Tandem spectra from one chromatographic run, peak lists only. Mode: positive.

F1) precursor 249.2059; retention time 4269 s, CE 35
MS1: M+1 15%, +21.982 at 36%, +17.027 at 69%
strong (>30%): 172.8564
medium (5-30%): 114.9221 116.9368 174.9079 230.9921
weak (<5%): 125.1010 133.0955 136.9388 150.9626 158.9687

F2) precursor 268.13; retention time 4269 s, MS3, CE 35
strong (>30%): 212.0391
weak (<5%): 252.2474

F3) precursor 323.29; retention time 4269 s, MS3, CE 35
strong (>30%): 110.9876 171.3061 183.2731 185.2353 205.1583 223.1668 224.9609 305.2348
medium (5-30%): 104.9793 129.1866 130.5981 149.1845 163.2726 168.9547 179.0642 216.9317 248.9853 266.9218 287.4161

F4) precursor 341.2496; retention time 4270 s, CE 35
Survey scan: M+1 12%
strong (>30%): 323.2678
medium (5-30%): 305.2698
weak (<5%): 109.0584 156.9889 161.0057 163.1746 168.9859 183.0489 187.1369 189.1937 197.1288 217.0442 241.2061 247.2388 253.2097 270.9256 294.0540 295.1579 300.1398 307.0152

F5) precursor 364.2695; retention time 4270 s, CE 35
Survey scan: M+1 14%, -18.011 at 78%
strong (>30%): 113.0812 305.3171 346.1200 347.1072
medium (5-30%): 107.0653 133.1549 139.0472 147.0486 159.1307 185.1131 219.0937 225.1449 245.0181 252.3187 277.2592 294.9598 297.3082 323.3978 326.1714
weak (<5%): 153.1656 167.0321 168.9907 181.2040 211.0350 286.9384 302.0395

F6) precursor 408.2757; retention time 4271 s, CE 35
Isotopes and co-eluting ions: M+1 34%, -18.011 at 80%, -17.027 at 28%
strong (>30%): 212.9108 228.9505 254.8525 285.2198 341.3754 372.0110 372.8266 390.7636

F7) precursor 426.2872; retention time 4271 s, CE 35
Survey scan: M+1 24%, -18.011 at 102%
strong (>30%): 391.1088 408.1718
medium (5-30%): 131.0993 147.9166 195.1032 209.1586 233.2802 257.9106 261.2460 263.2736 267.9113 284.1390 295.9732 307.6641 326.3433 334.0253 340.0632 355.1520 361.1969 367.3341 379.4106 380.3454 384.9103 397.0126 403.8870 407.2191 409.1252 416.8857

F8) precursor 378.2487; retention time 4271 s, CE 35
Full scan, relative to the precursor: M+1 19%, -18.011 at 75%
strong (>30%): 329.0936 336.9846 360.0853 361.1076
medium (5-30%): 132.9514 144.9945 152.9500 165.0416 185.1636 187.1941 205.1580 221.0303 237.1266 240.2558 260.2253 267.9370 288.9115 294.9904 298.1425 311.0198 343.3396 363.4388
weak (<5%): 116.9630 197.0809 211.1650 227.1990 273.3172 327.0858

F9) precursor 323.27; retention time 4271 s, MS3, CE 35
strong (>30%): 247.3151 305.3465
medium (5-30%): 112.9513 121.0459 123.1712 130.8949 133.2408 141.2291 149.2073 151.0010 157.1183 162.9377 167.1480 168.9751 183.1660 185.2318 187.1188 197.1723 205.0201 209.0591 217.1472 223.2491 245.3693 255.4700 265.4757 267.4480 281.3479 287.1193

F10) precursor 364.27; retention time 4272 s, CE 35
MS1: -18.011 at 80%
strong (>30%): 305.1172 346.0699 347.1880
medium (5-30%): 153.0231 161.1917 199.1868 203.0387 241.2408 247.2916 255.0899 263.1956 274.0352 307.1910 318.6569 329.0157
weak (<5%): 122.9228 165.1777 169.0543 214.8563 223.1859 230.0343 271.1429 275.0588 285.3486 308.1682 321.8814 354.7019 355.7979

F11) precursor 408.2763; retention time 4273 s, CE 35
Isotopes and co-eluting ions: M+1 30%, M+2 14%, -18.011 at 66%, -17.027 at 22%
strong (>30%): 390.4694
medium (5-30%): 133.0480 225.0456 229.1784 256.9084 269.1043 290.8996 296.0548 297.8333 306.0581 314.9303 327.2935 339.2550 341.2505 355.1106 356.0250 359.2906 373.0764 375.0837 387.6978 389.7005 391.2249
weak (<5%): 153.0979 246.8174 356.9676 358.2319 364.2968 366.0526

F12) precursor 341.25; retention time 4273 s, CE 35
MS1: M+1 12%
strong (>30%): 323.2142
weak (<5%): 121.0410 134.9435 137.1106 143.1068 151.0781 173.0851 187.2356 197.0842 198.9506 209.0891 223.2716 231.1887 241.0027 247.1338 257.2969 295.1335 299.1719 300.0405 313.7806 338.3091

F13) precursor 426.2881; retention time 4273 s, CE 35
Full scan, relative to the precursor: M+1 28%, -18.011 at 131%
strong (>30%): 408.0653
medium (5-30%): 131.0551 188.8095 242.8019 249.0368 263.0210 281.3411 331.2801 343.8622 362.1147 366.1498 367.1760 380.7135 390.9564 409.0341
weak (<5%): 196.9096 198.9791 241.1888 244.8937 277.0025 306.3157 336.3530 370.1348 373.2455 385.1783

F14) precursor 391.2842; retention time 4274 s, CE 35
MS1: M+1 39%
strong (>30%): 148.9762 149.9981 166.8885 279.3453 280.0442 357.2253 363.4162 375.1821
medium (5-30%): 113.1107 118.9590 122.0325 122.8713 151.1769 161.8721 167.8047 180.8461 197.1686 203.1079 208.0131 225.0611 226.8189 304.1553 342.8886 346.0999 358.7472 361.1908 365.2791 374.1822

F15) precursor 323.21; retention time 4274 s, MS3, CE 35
strong (>30%): 183.1701 245.1803 247.1987 305.2026
medium (5-30%): 120.9669 142.9193 149.0958 155.1977 157.1374 163.2451 167.2281 168.9602 171.0884 185.2452 195.3617 197.3084 199.1886 209.0230 219.1504 225.3454 241.3374 257.0170 263.1077 267.1929 279.1077 280.8987 287.3741 295.2736

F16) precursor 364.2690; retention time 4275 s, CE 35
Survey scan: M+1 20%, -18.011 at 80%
strong (>30%): 305.1475 328.8086 346.4020 347.3802
medium (5-30%): 108.9533 135.0666 157.1733 165.1538 203.0610 275.0179 301.0162 302.3198 312.9865 314.9306 328.0157
weak (<5%): 126.9637 139.0498 159.0957 163.1105 169.0911 196.9936 235.1852 244.8041 264.3172 276.1064 297.0604 303.2384 332.9789

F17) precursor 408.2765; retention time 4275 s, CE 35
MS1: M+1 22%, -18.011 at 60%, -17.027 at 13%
strong (>30%): 341.3036 390.4286 391.2249 396.9088
medium (5-30%): 132.9663 146.9983 203.2099 209.1349 221.9626 229.1562 230.8774 241.2018 242.2964 267.9781 268.9330 271.2912 281.2549 297.0201 317.0092 328.8901 348.1075 351.0428 355.3486 359.2781 366.9774 376.9297 383.8121
weak (<5%): 171.0698

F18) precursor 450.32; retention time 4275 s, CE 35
strong (>30%): 414.3333 432.2299
weak (<5%): 214.1027 231.0606 315.8583 320.3519 351.2996 361.3531 375.3629 383.1057 387.1091 390.2218 391.4560 401.2003 415.2363 419.1208 420.2314 428.0525 433.3321

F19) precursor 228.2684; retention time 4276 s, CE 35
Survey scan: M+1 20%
strong (>30%): 84.9595 175.0888 193.0957 210.1990 211.1439
medium (5-30%): 71.0296 97.1174 126.0564 170.1209 180.9857 182.0865

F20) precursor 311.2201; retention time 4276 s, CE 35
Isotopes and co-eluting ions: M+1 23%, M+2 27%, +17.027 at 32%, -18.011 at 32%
strong (>30%): 293.2166
medium (5-30%): 253.1970 275.1743
weak (<5%): 135.0123 168.9739 171.2239 177.1659 179.1430 185.1793 205.1685 225.1856 241.0600 247.1945 251.2212 265.3139 281.9229 283.2508 294.1739

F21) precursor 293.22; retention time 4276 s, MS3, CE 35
strong (>30%): 187.2161 275.1077
medium (5-30%): 98.9903 125.1194 127.1668 140.9287 144.9105 162.9048 168.8561 195.1429 197.2207 219.3011 220.8190 233.2844 235.2336 239.2939 247.2689 249.3447 251.3768 263.1238 264.8148
weak (<5%): 146.9174 207.5127 217.1703 229.3502 257.1649

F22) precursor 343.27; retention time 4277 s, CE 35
strong (>30%): 325.2749
weak (<5%): 162.8330 257.2783 258.2838 276.2621 301.1618 307.1877 326.1746

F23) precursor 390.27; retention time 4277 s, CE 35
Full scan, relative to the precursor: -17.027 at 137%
strong (>30%): 341.2963 355.1682 373.2555
medium (5-30%): 286.7476 290.9377 359.1689 372.2422
weak (<5%): 138.9368 145.0572 155.1991 155.9844 165.0167 182.9102 195.0713 200.9806 237.1187 238.1209 247.1138 248.0026 266.0193 313.2166 323.3064 324.9529 327.1348 344.3887 354.3735 357.9431 362.1971

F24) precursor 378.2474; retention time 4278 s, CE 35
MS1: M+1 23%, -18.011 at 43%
strong (>30%): 329.3294 337.0520 342.9780 356.9408 360.3207 361.3475
medium (5-30%): 132.8784 136.9752 141.1650 143.1223 144.8928 147.9067 163.1544 168.9747 185.0528 206.7983 211.0571 213.0831 217.1781 263.2346 265.2850 273.0069 281.9279 288.9929 290.3448 298.2159 312.9579 320.3338

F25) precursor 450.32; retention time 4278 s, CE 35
strong (>30%): 414.3786 432.3274
medium (5-30%): 357.4199
weak (<5%): 263.1096 271.1403 328.9972 339.1326 347.3803 361.9528 373.0732 379.4439 394.3472 400.9619 409.1100 431.5199 433.2259

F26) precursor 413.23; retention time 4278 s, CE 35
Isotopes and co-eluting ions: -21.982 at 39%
strong (>30%): 395.4543
medium (5-30%): 223.0007 241.2549 255.2705 265.2806 269.0926 270.9498 282.8741 285.1657 301.2671 313.1957 325.1776 339.2320 341.0243 346.1716 353.1594 367.2843 394.6960 406.7607
weak (<5%): 213.1382 237.2749 278.0224 299.2234 307.1295 319.3792 326.0524 352.4215 405.4673

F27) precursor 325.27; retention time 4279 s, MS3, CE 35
strong (>30%): 247.2962 307.2185
medium (5-30%): 128.9062 183.2258 211.1261 224.9184
weak (<5%): 109.0081 111.1425 131.0394 149.4518 157.0058 169.1600 171.0972 173.0838 177.2297 184.9762 187.0919 195.0328 197.1384 243.2904 248.9076 249.7351 255.1455 269.0732 283.1880 289.4633

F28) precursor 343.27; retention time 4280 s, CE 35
strong (>30%): 325.2666
weak (<5%): 206.9382 264.7493 307.1293 308.2522 312.1129 326.2207

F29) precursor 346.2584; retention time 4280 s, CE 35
strong (>30%): 293.2620 328.1939 329.0313
medium (5-30%): 123.0527 131.1458 136.9094 145.8776 169.0670 171.0604 183.1497 194.9250 200.9481 204.8743 211.1559 239.1109 241.1301 247.1617 254.9940 256.1071 257.2639 267.3177 283.2670 311.1817 314.3482 315.2098
weak (<5%): 133.0778 165.1910 235.1896

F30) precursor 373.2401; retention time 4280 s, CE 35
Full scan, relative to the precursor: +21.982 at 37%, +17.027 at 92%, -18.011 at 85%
strong (>30%): 355.2919
medium (5-30%): 217.2574 265.0691 269.0674 271.2855 278.9172 281.2174 283.2154 327.1932 337.0165
weak (<5%): 116.9110 135.0514 157.0465 168.1367 185.0981 207.1950 213.0821 225.0706 245.0156 247.1115 259.2124 296.2243 302.3114 315.2600 339.7558 340.8638 355.9783 356.7553

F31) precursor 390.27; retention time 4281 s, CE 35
strong (>30%): 341.2906 355.2061 373.0117
medium (5-30%): 305.2406 358.9915
weak (<5%): 132.0807 150.1288 163.1278 169.0498 213.0558 215.1736 227.1135 239.2760 259.1948 273.0969 298.2526 313.2877 325.2751 330.6755 336.2611 337.2387 339.0599 344.2350 348.9816 354.1729 357.6714 367.1320 367.9062

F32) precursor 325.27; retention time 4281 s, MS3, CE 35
strong (>30%): 247.2795 307.3426
medium (5-30%): 155.1385 181.1019 182.9684 210.9800 225.3082
weak (<5%): 109.0228 121.0465 135.1082 142.7615 148.9490 153.0173 156.8848 159.0851 163.1270 164.9240 169.1362 185.1128 195.0410 201.0684 237.1611 251.4021 265.0766 277.1703 279.2424 289.4781 297.3376

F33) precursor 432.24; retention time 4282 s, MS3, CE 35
strong (>30%): 414.3748
weak (<5%): 386.3836 388.6974 395.9848

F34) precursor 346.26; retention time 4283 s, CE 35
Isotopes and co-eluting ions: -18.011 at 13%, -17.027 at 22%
strong (>30%): 275.2397 293.1982 328.3555 329.0412
medium (5-30%): 156.9540 169.1739 178.2093 191.1276 193.0143 210.9677 215.2068 223.2292 229.2465 240.9464 251.0824 253.3037 255.3214 267.2029 279.2042 281.1917 283.0988 287.0085 296.0658 297.1399 304.8633 310.1569 310.9967 315.1682

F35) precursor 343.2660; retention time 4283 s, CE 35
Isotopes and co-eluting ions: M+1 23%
strong (>30%): 325.3691
medium (5-30%): 324.7151
weak (<5%): 208.9810 255.1339 276.2548 293.8830 301.9226 307.3845

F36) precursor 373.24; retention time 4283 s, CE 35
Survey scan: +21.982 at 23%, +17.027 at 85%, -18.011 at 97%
strong (>30%): 355.3455
medium (5-30%): 161.1198 214.9612 228.8675 243.2786 255.2675 279.2334 281.1852 283.2190 283.9904 337.1444 356.2165 364.4393
weak (<5%): 109.0416 131.0321 143.0485 169.0982 173.0098 174.9469 209.9020 242.0559 253.1857 258.7509 271.2845 313.1951 327.1796 338.2038 353.2346

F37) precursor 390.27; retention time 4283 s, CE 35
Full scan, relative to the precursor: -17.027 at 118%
strong (>30%): 341.2840 355.1844
medium (5-30%): 327.0702 359.1216 373.2071
weak (<5%): 183.2367 188.9693 214.7774 223.0585 240.1429 252.8986 261.0276 275.2289 289.1782 305.0890 308.1104 311.2479 323.3528 330.0139 345.3521 375.3638 380.9052

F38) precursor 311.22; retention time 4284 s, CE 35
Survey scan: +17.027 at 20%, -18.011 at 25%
strong (>30%): 293.2103
medium (5-30%): 275.2355
weak (<5%): 141.1688 156.8833 195.0527 197.1834 198.9797 209.1019 215.1517 223.0128 225.1909 227.2790 237.2794 239.1997 247.1446 251.1185 253.1458 265.2424 266.8795 269.9611 283.1028

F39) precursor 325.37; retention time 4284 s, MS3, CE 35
strong (>30%): 307.2983
medium (5-30%): 151.0637 155.0090 184.6446 195.2151 197.1783 210.9001 241.3342 247.0276 247.6956 255.1857 289.1698
weak (<5%): 100.9662 111.0288 123.1236 131.0229 145.0913 158.9964 164.2920 169.1128 171.0760 173.1488 191.1597 213.1693 239.0797 283.4154 297.1829 308.0407

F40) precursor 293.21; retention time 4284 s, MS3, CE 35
strong (>30%): 275.2522
medium (5-30%): 111.0956 112.9893 121.1140 123.1397 144.9033 161.1425 168.9562 177.0097 191.0351 194.9666 211.4544 217.1487 221.0685 223.3185 233.4254 237.0398 249.2767
weak (<5%): 108.8981 153.1954 159.0673 162.9388 197.1103 215.2165 235.4256 247.2244 251.1525 257.6198

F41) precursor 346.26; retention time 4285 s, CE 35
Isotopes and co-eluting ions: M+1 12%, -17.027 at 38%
strong (>30%): 221.1012 275.2338 297.1981 311.2933 314.8468 328.2833 329.1037
medium (5-30%): 114.9980 133.0331 162.8498 164.8653 174.9049 181.0707 182.9315 191.2312 198.9381 207.2646 241.1682 249.2684 255.1551 257.1147 268.8429 279.1878 286.1897 287.7980 301.9756 310.2958 337.3522

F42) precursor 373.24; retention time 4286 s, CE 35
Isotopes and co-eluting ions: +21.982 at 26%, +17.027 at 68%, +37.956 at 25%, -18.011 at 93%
strong (>30%): 355.1774
medium (5-30%): 279.1120 281.1563 337.2652
weak (<5%): 111.1051 125.9191 155.1336 173.0533 198.9954 201.1300 214.8828 227.0132 238.8841 243.0540 245.0656 264.8099 267.0380 286.0056 297.2815 309.1075 311.2920 316.3829 321.7074 327.2943 328.2304 331.1634 355.7788 358.2498

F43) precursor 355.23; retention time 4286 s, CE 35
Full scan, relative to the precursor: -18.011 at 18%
strong (>30%): 337.2968
medium (5-30%): 313.8681 336.4164
weak (<5%): 173.1525 197.1178 207.0939 215.9620 253.0322 256.2556 257.1458 261.2224 267.1738 281.2721 294.2452 319.3517 327.3112

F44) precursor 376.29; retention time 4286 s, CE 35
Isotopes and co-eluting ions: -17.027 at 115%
strong (>30%): 156.9835 300.7066 319.2573 358.4376
medium (5-30%): 99.1009 179.0156 207.0440 211.0072 257.2452 278.8984 280.0592 285.2402 295.1916 305.0801 326.8112 340.2023 359.6850

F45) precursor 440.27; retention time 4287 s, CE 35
strong (>30%): 143.1509 182.8929 405.0484 422.1055
medium (5-30%): 157.0860 171.0865 174.9099 185.1042 241.0522 249.1902 357.3117 363.7263 365.3449 402.1904 428.0846

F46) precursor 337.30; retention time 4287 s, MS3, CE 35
strong (>30%): 319.2144
medium (5-30%): 157.0390 160.9131 166.1589 179.0443 180.9114 182.9660 195.2518 197.1494 201.1425 211.0705 225.2741 243.0622 261.2513 309.2089
weak (<5%): 104.8228 122.7604 173.1877 179.9145 184.8648 199.1915 213.2029 227.2785 239.1125 243.7063 251.8063 293.4063 301.1835

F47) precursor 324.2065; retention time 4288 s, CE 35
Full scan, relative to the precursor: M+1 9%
strong (>30%): 268.1788
weak (<5%): 212.0940

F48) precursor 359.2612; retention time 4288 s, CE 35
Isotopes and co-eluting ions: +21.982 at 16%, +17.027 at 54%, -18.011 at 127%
strong (>30%): 341.2762
medium (5-30%): 251.2797 265.1989
weak (<5%): 120.9732 205.0809 255.2386 271.1025 310.2861 313.2661 315.1776 316.1887 323.8304 328.0662 342.2026 343.3668 350.2394

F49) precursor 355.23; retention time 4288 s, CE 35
strong (>30%): 337.2475
medium (5-30%): 313.8992
weak (<5%): 154.9836 173.1134 185.0609 225.0201 243.1391 261.2310 264.9085 267.0925 281.0347 295.3352 298.2110 309.3475 311.1996 313.1694 319.2962 327.3664 338.0567 346.8247

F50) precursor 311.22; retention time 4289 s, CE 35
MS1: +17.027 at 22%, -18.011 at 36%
strong (>30%): 293.1969
medium (5-30%): 275.2477
weak (<5%): 125.0761 135.1067 159.1777 181.1853 195.0720 208.9268 211.1906 225.1784 237.2617 247.2632 251.1420 253.2081 255.1560 265.1113 276.2259 282.1114 283.1415 294.1832

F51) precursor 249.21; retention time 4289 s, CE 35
strong (>30%): 114.9259 172.9655
medium (5-30%): 116.8574 174.9689 231.0765
weak (<5%): 136.9417 149.0029 158.8405 163.0582 185.2326 187.1010 191.1327 193.2370 202.9910 207.0330 213.1265

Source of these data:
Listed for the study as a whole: food metagenome, blank sample
MS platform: LTQ-FT (Thermo Fisher Scientific)
This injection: organism: food metagenome; food: Yogurt
Data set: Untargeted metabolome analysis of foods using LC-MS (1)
